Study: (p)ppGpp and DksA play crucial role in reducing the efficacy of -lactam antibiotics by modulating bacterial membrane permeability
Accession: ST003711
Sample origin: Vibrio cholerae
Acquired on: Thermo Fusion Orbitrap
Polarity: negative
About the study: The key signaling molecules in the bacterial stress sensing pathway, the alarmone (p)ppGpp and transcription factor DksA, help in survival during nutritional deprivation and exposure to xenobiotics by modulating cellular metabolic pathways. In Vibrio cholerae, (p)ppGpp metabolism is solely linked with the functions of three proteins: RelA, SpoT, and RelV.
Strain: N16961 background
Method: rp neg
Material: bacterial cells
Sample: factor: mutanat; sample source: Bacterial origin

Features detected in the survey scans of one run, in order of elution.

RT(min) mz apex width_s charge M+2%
2.50 401.0193 4.6e3 12 - -
2.50 412.9752 4.0e3 7 - -
2.50 494.9444 3.7e3 11 - -
2.50 68.9955 3.0e3 9 - -
2.50 145.9234 2.8e3 18 - -
2.53 403.9040 2.7e4 14 - -
2.53 359.0314 2.6e4 14 1 -
2.53 405.9011 2.2e4 14 1 36
2.53 404.9750 1.8e4 14 - -
2.53 331.0366 1.1e4 12 - -
2.53 477.9544 1.0e4 14 - -
2.53 395.0112 7.2e3 11 - -
2.53 394.9462 6.4e3 12 - -
2.53 427.9385 6.0e3 12 - -
2.53 385.9985 4.2e3 9 - -
2.53 130.9440 3.7e3 18 - -
2.53 438.5841 3.0e3 19 - -
2.56 533.1741 1.1e4 12 - -
2.56 347.0266 7.4e3 11 - -
2.56 409.0140 7.2e3 11 - -
2.59 72.9929 2.0e4 163 - -
2.59 136.8629 8.1e3 18 - -
2.59 124.0402 5.6e3 244 - -
2.59 91.2347 4.3e3 25 - -
2.59 362.0510 3.5e3 19 - -
2.59 311.8520 3.3e3 34 - -
2.62 192.9288 3.5e4 78 - -
2.62 205.9359 1.7e4 94 - -
2.62 146.9340 4.8e3 165 - -
2.62 244.8847 3.8e3 60 - -
2.62 314.8519 3.1e3 12 - -
2.62 139.0148 2.9e3 34 - -
2.62 336.0605 2.6e3 9 - -
2.62 385.8678 2.4e3 12 - -
2.65 232.8587 9.9e3 62 - -
2.65 334.8803 3.4e3 18 - -
2.65 330.8992 3.4e3 11 - -
2.65 343.8672 3.4e3 7 - -
2.68 228.9603 2.1e4 103 - -
2.68 328.0454 1.2e4 14 - -
2.68 142.9961 1.1e4 149 - -
2.68 220.1469 9.5e3 136 - -
2.68 595.6641 5.4e3 23 - -
2.68 263.9556 5.1e3 80 - -
2.68 377.8439 4.2e3 9 - -
2.68 214.8926 4.0e3 83 - -
2.68 159.9862 3.9e3 19 - -
2.68 213.8830 3.8e3 12 - -
2.68 235.9606 3.1e3 11 - -
2.68 222.8424 2.6e3 14 - -
2.71 217.1194 1.1e4 9 - -
2.71 90.7736 5.3e3 60 - -
2.71 177.0404 4.9e3 57 - -
2.71 182.9547 4.4e3 18 - -
2.71 244.9856 3.2e3 19 - -
2.74 321.0155 1.9e4 11 - -
2.74 276.0178 1.9e4 9 - -
2.74 342.9974 1.4e4 7 - -
2.74 278.0182 1.2e4 7 - -
2.74 389.0030 1.1e4 7 - -
2.74 324.9924 7.1e3 7 - -
2.74 292.0002 6.8e3 7 - -
2.74 370.9978 6.5e3 7 - -
2.74 456.9903 6.4e3 7 - -
2.74 410.9849 5.7e3 7 - -
2.74 317.0210 5.7e3 7 - -
2.74 130.0872 5.3e3 9 - -
2.74 617.2228 3.1e3 27 - -
2.74 90.9526 3.0e3 16 - -
2.74 188.8876 2.8e3 12 - -
2.77 76.0119 6.4e3 41 - -
2.77 280.0137 5.3e3 7 - -
2.77 181.9376 3.6e3 30 - -
2.77 164.8956 3.2e3 27 - -
2.80 209.9491 1.6e4 81 - -
2.80 633.1270 1.6e4 27 - -
2.80 245.1145 6.4e3 12 - -
2.80 307.8959 6.1e3 81 - -
2.80 207.9761 5.4e3 120 - -
2.80 159.8785 5.3e3 78 - -
2.80 88.0120 2.9e3 23 - -
2.80 91.0542 2.9e3 28 - -
2.80 162.9334 2.8e3 21 - -
2.83 256.8933 1.2e4 81 - -
2.83 223.9019 4.2e3 18 - -
2.83 664.0567 3.8e3 9 - -
2.85 191.9462 3.1e4 103 - -
2.85 297.0859 6.0e3 9 - -
2.85 420.8687 5.9e3 64 - -
2.85 220.8452 4.6e3 12 - -
2.85 156.8947 4.1e3 74 - -
2.85 261.8134 4.1e3 73 - -
2.85 257.9191 4.0e3 7 - -
2.85 376.0666 3.7e3 19 - -
2.85 158.0458 3.2e3 16 - -
2.85 228.9634 3.2e3 21 - -
2.85 170.9438 3.2e3 34 - -
2.85 155.8655 3.2e3 16 - -
2.88 150.9828 1.8e4 117 - -
2.88 174.0230 1.7e4 9 - -
2.88 242.0106 1.1e4 11 - -
2.88 365.8838 8.9e3 32 - -
2.88 224.8270 6.9e3 64 - -
2.88 219.9312 6.7e3 46 - -
2.88 279.0600 6.5e3 14 - -
2.88 363.8931 6.0e3 23 - -
2.88 259.0008 5.8e3 9 - -
2.88 357.8730 5.4e3 42 - -
2.88 291.8837 4.9e3 57 - -
2.88 235.9088 4.7e3 9 - -
2.88 437.8315 4.4e3 14 - -
2.88 233.9470 4.0e3 69 - -
2.88 177.8447 3.8e3 44 - -
2.91 199.8050 2.3e4 25 - -
2.91 209.8338 2.3e4 78 - -
2.91 245.8950 2.0e4 64 - -
2.91 90.9927 1.2e4 21 - -
2.91 91.2348 4.7e3 25 - -
2.91 186.9295 4.7e3 120 - -
2.91 171.8320 4.1e3 14 - -
2.91 342.8251 4.0e3 7 - -
2.91 303.8963 3.8e3 25 - -
2.91 250.9210 3.7e3 69 - -
2.91 191.9314 3.6e3 46 - -
2.91 248.8872 3.4e3 55 - -
2.94 321.0495 2.8e4 18 - -
2.94 169.8336 7.7e3 62 - -
2.94 225.9267 6.2e3 69 - -
2.94 201.8021 6.0e3 39 - -
2.94 196.9439 5.7e3 71 - -
2.94 396.8914 4.8e3 42 - -
2.94 165.8943 4.8e3 65 - -
2.94 325.0655 4.3e3 11 - -
2.94 255.9220 3.6e3 35 - -
2.94 296.9477 3.4e3 60 - -
2.97 161.0454 1.2e4 37 - -
2.97 210.9497 1.2e4 156 - -
2.97 201.0381 1.0e4 9 - -
2.97 205.0354 8.0e3 11 - -
2.97 279.8568 7.0e3 58 - -
2.97 186.8976 4.6e3 60 - -
2.97 556.8162 4.5e3 39 - -
2.97 343.9062 4.0e3 16 - -
2.97 239.0674 4.0e3 9 - -
2.97 387.1146 3.3e3 18 - -
2.97 350.0761 3.1e3 14 - -
2.97 190.8884 2.9e3 14 - -
3.00 91.0141 1.6e4 28 - -
3.00 388.8915 7.3e3 18 - -
3.00 172.8678 6.5e3 37 - -
3.00 213.8732 5.3e3 73 - -
3.00 334.8803 4.0e3 30 - -
3.00 410.8123 3.8e3 25 - -
3.00 118.9924 3.7e3 18 - -
3.00 121.9044 3.4e3 30 - -
3.00 188.8612 2.9e3 28 - -
3.03 252.9969 1.0e4 9 - -
3.03 261.8925 9.3e3 11 - -
3.03 90.9954 8.8e3 28 - -
3.03 215.8868 8.2e3 12 - -
3.03 263.8895 6.9e3 7 - -
3.03 281.9502 6.5e3 12 - -
3.03 217.8840 6.0e3 7 - -
3.03 655.1089 5.4e3 21 - -
3.03 311.8750 3.9e3 9 - -
3.03 264.9346 3.8e3 14 - -
3.03 373.1732 3.5e3 11 - -
3.03 433.8720 3.3e3 23 - -
3.03 94.9948 3.2e3 12 - -
3.03 73.9704 2.3e3 19 - -
3.06 136.8629 9.9e3 7 - -
3.06 162.0421 8.2e3 7 - -
3.06 375.8437 5.1e3 78 - -
3.06 194.8557 4.7e3 48 - -
3.06 341.9327 2.8e3 14 - -
3.06 304.8695 2.8e3 11 - -
3.06 107.9937 2.5e3 12 - -
3.09 91.0142 1.3e4 42 - -
3.09 325.9012 7.3e3 85 - -
3.09 243.9563 7.0e3 69 - -
3.09 151.0399 4.0e3 27 - -
3.09 173.1183 3.8e3 30 - -
3.09 327.8775 3.4e3 21 - -
3.12 246.0620 8.7e3 11 - -
3.12 391.8879 5.4e3 119 - -
3.12 169.0869 3.1e3 32 - -
3.15 337.0445 2.8e4 16 1 -
3.15 218.0671 1.2e4 12 - -
3.15 163.8468 9.7e3 73 - -
3.15 297.9008 6.3e3 55 - -
3.15 220.8452 4.4e3 51 - -
3.15 274.8589 4.1e3 18 - -
3.15 359.8712 3.9e3 44 - -
3.15 201.1133 3.7e3 28 - -
3.18 218.0493 7.1e3 9 - -
3.18 136.8628 7.1e3 12 - -
3.18 294.9535 6.5e3 44 - -
3.18 369.8439 3.7e3 55 - -
3.18 199.0725 2.8e3 11 - -
3.18 438.5843 2.6e3 9 - -
3.18 247.8849 2.6e3 12 - -
3.18 216.9372 2.6e3 18 - -
3.21 311.1000 1.4e4 18 - -
3.21 439.8887 8.7e3 78 - -
3.21 218.8765 3.3e3 34 - -
3.21 393.8498 3.2e3 23 - -
3.21 127.0014 2.9e3 32 - -
3.21 139.0148 2.4e3 16 - -
3.24 146.9613 1.3e4 30 - -
3.24 344.0403 1.1e4 16 - -
3.24 91.2350 7.4e3 14 - -
3.24 421.8837 6.7e3 46 - -
3.24 90.7729 5.9e3 73 - -
3.24 387.1148 3.4e3 9 - -
3.24 123.0198 3.1e3 25 - -
3.24 257.9183 2.7e3 25 - -
3.24 112.0038 2.7e3 16 - -
3.27 246.8645 5.9e3 76 - -
3.27 213.1245 5.7e3 9 - -
3.27 203.8444 4.6e3 65 - -
3.27 360.8577 3.3e3 27 - -
3.27 171.8316 3.0e3 14 - -
3.27 174.8290 2.6e3 18 - -
3.30 392.8685 7.0e3 53 - -
3.30 367.9067 5.8e3 44 - -
3.30 343.8937 5.5e3 25 - -
3.30 403.8788 5.3e3 62 - -
3.30 365.8494 4.8e3 50 - -
3.30 262.9119 4.6e3 41 - -
3.30 286.9084 4.4e3 81 - -
3.30 330.8994 4.2e3 60 - -
3.30 176.9605 4.0e3 23 - -
3.30 281.8540 2.8e3 27 - -
3.33 82.9717 3.4e4 67 - -
3.33 90.9933 1.7e4 28 - -
3.33 112.9990 1.6e4 39 - -
3.33 292.9090 1.0e4 76 - -
3.33 443.8656 9.6e3 65 - -
3.33 114.9897 6.4e3 90 - -
3.33 362.9411 5.7e3 64 - -
3.33 125.0355 5.3e3 7 - -
3.33 155.8655 4.2e3 16 - -
3.33 322.8869 3.8e3 27 - -
3.33 314.8521 3.2e3 21 - -
3.33 509.7962 3.0e3 14 - -
3.33 607.0786 2.7e3 11 - -
3.36 88.0038 1.2e4 399 - -
3.36 401.9257 7.3e3 58 - -
3.36 274.1411 6.8e3 9 - -
3.36 190.8883 3.9e3 25 - -
3.36 90.9528 3.7e3 28 - -
3.36 263.8558 3.7e3 35 - -
3.36 282.8803 3.6e3 60 - -
3.36 85.0293 3.4e3 32 - -
3.36 118.9323 3.3e3 21 - -
3.36 144.0300 2.8e3 16 - -
3.36 574.7602 2.4e3 19 - -
3.36 222.8423 2.3e3 32 - -
3.39 127.0148 1.7e4 445 - -
3.39 90.9946 8.1e3 67 - -
3.39 327.9214 7.7e3 51 - -
3.39 327.8593 6.1e3 37 - -
3.39 446.9061 5.2e3 64 - -
3.39 165.8439 3.7e3 41 - -
3.39 426.0224 3.6e3 25 - -
3.39 437.8488 3.1e3 14 - -
3.39 158.0457 3.0e3 12 - -
3.39 107.9936 2.4e3 12 - -
3.42 310.9312 1.4e4 81 - -
3.42 213.0381 9.8e3 7 - -
3.42 201.9061 9.4e3 83 - -
3.42 320.9039 9.3e3 48 - -
3.42 396.8913 6.1e3 30 - -
3.42 395.9087 5.2e3 65 - -
3.42 246.9653 4.3e3 60 - -
3.42 304.9141 4.0e3 19 - -
3.42 179.8418 3.8e3 55 - -
3.42 199.0975 3.6e3 21 - -
3.42 378.8626 3.4e3 18 - -
3.42 282.9410 2.6e3 19 - -
3.44 257.0781 2.3e4 11 - -
3.44 91.0142 1.7e4 34 - -
3.44 161.8498 1.2e4 57 - -
3.44 350.8585 4.9e3 16 - -
3.44 92.0097 3.1e3 12 - -
3.44 382.5506 2.6e3 28 - -
3.47 242.9437 3.5e4 87 - -
3.47 170.8708 8.4e3 78 - -
3.47 411.8813 5.9e3 64 - -
3.47 456.8789 5.6e3 35 - -
3.47 324.9428 4.6e3 65 - -
3.47 511.7924 4.5e3 51 - -
3.47 389.0792 4.2e3 39 - -
3.47 118.9924 3.7e3 25 - -
3.47 331.1624 3.7e3 12 - -
3.47 156.0301 3.2e3 27 - -
3.47 385.8801 3.1e3 21 - -
3.47 443.8312 2.9e3 12 - -
3.50 90.9926 1.6e4 27 - -
3.50 333.9383 1.2e4 65 - -
3.50 384.9356 1.1e4 53 - -
3.50 332.1466 5.8e3 7 - -
3.50 217.8501 5.3e3 96 - -
3.50 410.8126 4.2e3 28 - -
3.50 374.9068 4.0e3 28 - -
3.50 140.0352 3.9e3 30 - -
3.50 368.8902 3.4e3 12 - -
3.50 171.0063 3.2e3 34 - -
3.50 537.9005 2.8e3 12 - -
3.53 678.0958 2.6e4 50 1 -
3.53 353.8961 1.7e4 78 - -
3.53 269.8452 7.5e3 65 - -
3.53 323.9094 5.9e3 73 - -
3.53 460.8560 5.6e3 44 - -
3.53 193.0353 5.5e3 124 - -
3.53 149.0242 5.4e3 271 - -
3.53 232.9148 5.3e3 74 - -
3.53 126.8808 4.5e3 78 - -
3.53 437.8316 4.4e3 21 - -
3.53 111.0086 4.0e3 32 - -
3.53 385.8679 3.7e3 37 - -
3.53 161.8756 3.3e3 16 - -
3.53 228.9633 3.1e3 23 - -
3.56 345.0802 3.5e4 7 - -
3.56 367.0622 2.2e4 7 - -
3.56 394.8910 1.2e4 46 - -
3.56 418.0596 1.0e4 7 - -
3.56 452.9231 7.3e3 25 - -
3.56 208.9366 5.9e3 74 - -
3.56 652.0816 5.0e3 18 - -
3.56 171.1026 4.2e3 87 - -
3.56 112.0038 4.1e3 9 - -
3.56 182.9000 3.2e3 21 - -
3.56 556.8166 3.2e3 7 - -
3.56 313.9379 2.8e3 12 - -
3.56 384.8625 2.7e3 32 - -
3.59 117.0191 3.3e4 11 - -
3.59 170.0458 7.5e3 9 - -
3.59 179.9811 5.5e3 87 - -
3.59 361.8724 5.5e3 44 - -
3.59 114.0195 5.4e3 127 - -
3.59 343.8674 4.9e3 57 - -
3.59 365.8889 4.8e3 74 - -
3.59 179.0349 4.5e3 74 - -
3.59 370.8864 4.3e3 122 - -
3.59 475.8374 3.7e3 14 - -
3.59 91.0545 3.5e3 92 - -
3.59 147.9700 2.8e3 11 - -
3.62 290.0632 2.7e4 7 - -
3.62 263.0442 1.6e4 7 - -
3.62 259.9338 1.1e4 97 - -
3.62 91.2347 5.7e3 32 - -
3.62 153.8999 3.8e3 81 - -
3.62 343.9063 3.4e3 25 - -
3.62 173.1182 3.4e3 25 - -
3.62 311.8521 2.6e3 19 - -
3.65 117.9285 3.3e4 101 1 -
3.65 371.9012 2.7e4 81 - -
3.65 116.0351 2.6e4 32 - -
3.65 316.9481 2.4e4 64 - -
3.65 375.8781 1.7e4 78 - -
3.65 231.9436 7.1e3 76 - -
3.65 492.8058 5.2e3 55 - -
3.65 143.8650 4.6e3 74 - -
3.65 240.9288 4.4e3 69 - -
3.65 257.9191 3.6e3 19 - -
3.65 160.8437 3.4e3 19 - -
3.68 298.0699 1.7e4 7 - -
3.68 265.9508 1.4e4 71 - -
3.68 197.9632 1.3e4 81 - -
3.68 326.9036 1.1e4 76 - -
3.68 511.8531 4.4e3 73 - -
3.68 311.9438 3.8e3 25 - -
3.68 463.8961 3.4e3 23 - -
3.68 177.8448 3.1e3 11 - -
3.68 336.8909 2.8e3 35 - -
3.68 429.8600 2.5e3 19 - -
3.71 170.8332 1.6e4 19 - -
3.71 238.9318 1.2e4 60 - -
3.71 302.1359 6.1e3 7 - -
3.71 197.8522 5.9e3 25 - -
3.71 357.8730 4.5e3 14 - -
3.71 264.9346 4.2e3 19 - -
3.71 172.0979 3.5e3 19 - -
3.71 199.8869 3.5e3 69 - -
3.71 92.9747 2.9e3 14 - -
3.74 259.8163 3.0e4 80 - -
3.74 535.6178 2.3e4 12 - -
3.74 378.9187 9.2e3 65 - -
3.74 191.8550 9.2e3 18 - -
3.74 172.8301 8.1e3 32 - -
3.74 99.0449 7.3e3 55 - -
3.74 324.0374 5.9e3 12 - -
3.74 226.9949 5.3e3 21 - -
3.74 282.9410 4.8e3 9 - -
3.74 186.8976 4.2e3 12 - -
3.74 211.9180 4.1e3 12 - -
3.77 230.0283 3.6e4 7 - -
3.77 117.0192 3.5e4 112 - -
3.77 281.0257 2.3e4 7 - -
